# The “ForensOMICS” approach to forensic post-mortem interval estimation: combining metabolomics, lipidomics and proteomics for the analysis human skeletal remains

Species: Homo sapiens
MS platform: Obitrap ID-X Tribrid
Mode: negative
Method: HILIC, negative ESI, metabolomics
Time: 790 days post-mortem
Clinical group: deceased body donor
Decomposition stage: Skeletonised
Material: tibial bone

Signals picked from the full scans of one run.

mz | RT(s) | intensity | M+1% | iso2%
683.420 | 13 | 2.5e4 | - | -
684.337 | 14 | 4.2e4 | - | -
692.853 | 26 | 2.2e4 | - | -
401.923 | 31 | 4.7e4 | - | -
730.765 | 31 | 2.5e4 | - | -
712.835 | 32 | 2.3e4 | - | -
805.621 | 39 | 2.2e4 | - | -
726.384 | 50 | 4.6e4 | - | -
377.299 | 50 | 2.4e4 | - | -
518.300 | 50 | 2.4e4 | - | -
684.337 | 52 | 4.6e4 | 47 | -
844.412 | 59 | 2.5e4 | - | -
714.841 | 62 | 2.4e4 | - | -
747.427 | 76 | 2.5e4 | - | -
860.783 | 79 | 2.3e4 | - | -
655.361 | 83 | 2.3e4 | - | -
561.301 | 86 | 5.2e4 | 29 | -
512.176 | 86 | 2.9e4 | - | -
531.370 | 86 | 2.6e4 | - | -
683.420 | 86 | 2.4e4 | - | -
469.127 | 86 | 4.2e4 | - | -
763.573 | 86 | 3.7e4 | - | -
354.029 | 86 | 2.7e4 | - | -
366.086 | 86 | 2.5e4 | - | -
583.321 | 86 | 2.5e4 | - | -
439.352 | 86 | 2.3e4 | - | -
405.302 | 87 | 9.4e4 | 29 | -
377.300 | 87 | 5.8e4 | - | -
730.436 | 87 | 4.4e4 | - | -
536.197 | 87 | 3.9e4 | 43 | -
570.337 | 87 | 3.7e4 | - | -
618.351 | 87 | 3.7e4 | 39 | -
494.359 | 87 | 3.7e4 | - | -
375.256 | 87 | 3.6e4 | - | -
422.111 | 87 | 3.5e4 | - | -
641.374 | 87 | 3.4e4 | - | -
460.308 | 87 | 3.2e4 | - | -
772.483 | 87 | 2.9e4 | 53 | -
586.358 | 87 | 2.6e4 | - | -
367.086 | 87 | 2.4e4 | - | -
421.278 | 88 | 5.1e4 | - | -
377.248 | 88 | 4.0e4 | - | -
572.342 | 88 | 3.1e4 | - | -
806.623 | 88 | 2.7e4 | - | -
617.353 | 89 | 9.4e4 | - | -
511.174 | 89 | 8.4e4 | - | -
600.373 | 89 | 4.8e4 | - | -
527.288 | 89 | 4.5e4 | - | -
397.087 | 89 | 3.2e4 | - | -
805.620 | 89 | 3.1e4 | - | -
642.375 | 89 | 2.3e4 | - | -
764.576 | 89 | 2.3e4 | - | -
569.334 | 89 | 8.2e4 | - | -
377.243 | 89 | 4.8e4 | - | -
625.448 | 89 | 4.5e4 | 37 | -
438.287 | 89 | 4.3e4 | - | -
494.150 | 89 | 2.6e4 | 45 | -
463.326 | 90 | 3.1e4 | - | -
375.208 | 90 | 2.4e4 | - | -
671.374 | 91 | 6.3e4 | - | -
557.288 | 91 | 5.1e4 | - | -
629.328 | 91 | 4.9e4 | - | -
1076.994 | 91 | 3.3e4 | 137 | -
453.197 | 91 | 3.1e4 | - | -
888.424 | 91 | 2.8e4 | - | -
1133.521 | 91 | 2.5e4 | - | -
415.135 | 91 | 2.4e4 | - | -
798.423 | 91 | 2.2e4 | - | -
370.160 | 92 | 8.5e4 | - | -
728.386 | 92 | 4.0e4 | - | -
384.176 | 92 | 3.8e4 | - | -
1012.480 | 92 | 2.5e4 | - | -
519.297 | 93 | 3.9e4 | - | -
1153.031 | 93 | 3.4e4 | 123 | -
1019.971 | 93 | 3.2e4 | - | -
1118.017 | 93 | 3.1e4 | - | -
1099.511 | 93 | 3.1e4 | - | -
1055.984 | 93 | 3.0e4 | - | -
399.186 | 93 | 2.9e4 | - | -
1069.496 | 93 | 4.6e4 | - | -
668.361 | 93 | 3.6e4 | - | -
355.161 | 93 | 2.6e4 | - | -
397.171 | 93 | 2.3e4 | - | -
561.345 | 94 | 7.3e4 | - | -
759.521 | 94 | 5.1e4 | - | -
609.273 | 94 | 5.1e4 | - | -
352.149 | 94 | 3.1e4 | - | -
369.176 | 94 | 3.1e4 | - | -
441.279 | 94 | 2.6e4 | - | -
482.095 | 94 | 1.0e5 | - | -
387.137 | 94 | 9.2e4 | - | -
407.167 | 94 | 9.1e4 | - | -
925.441 | 94 | 7.4e4 | - | -
373.121 | 94 | 7.0e4 | - | -
1025.482 | 94 | 6.9e4 | - | -
439.282 | 94 | 6.4e4 | - | -
1061.496 | 94 | 6.1e4 | - | -
371.192 | 94 | 5.5e4 | - | -
356.181 | 94 | 5.4e4 | - | -
383.105 | 94 | 5.0e4 | - | -
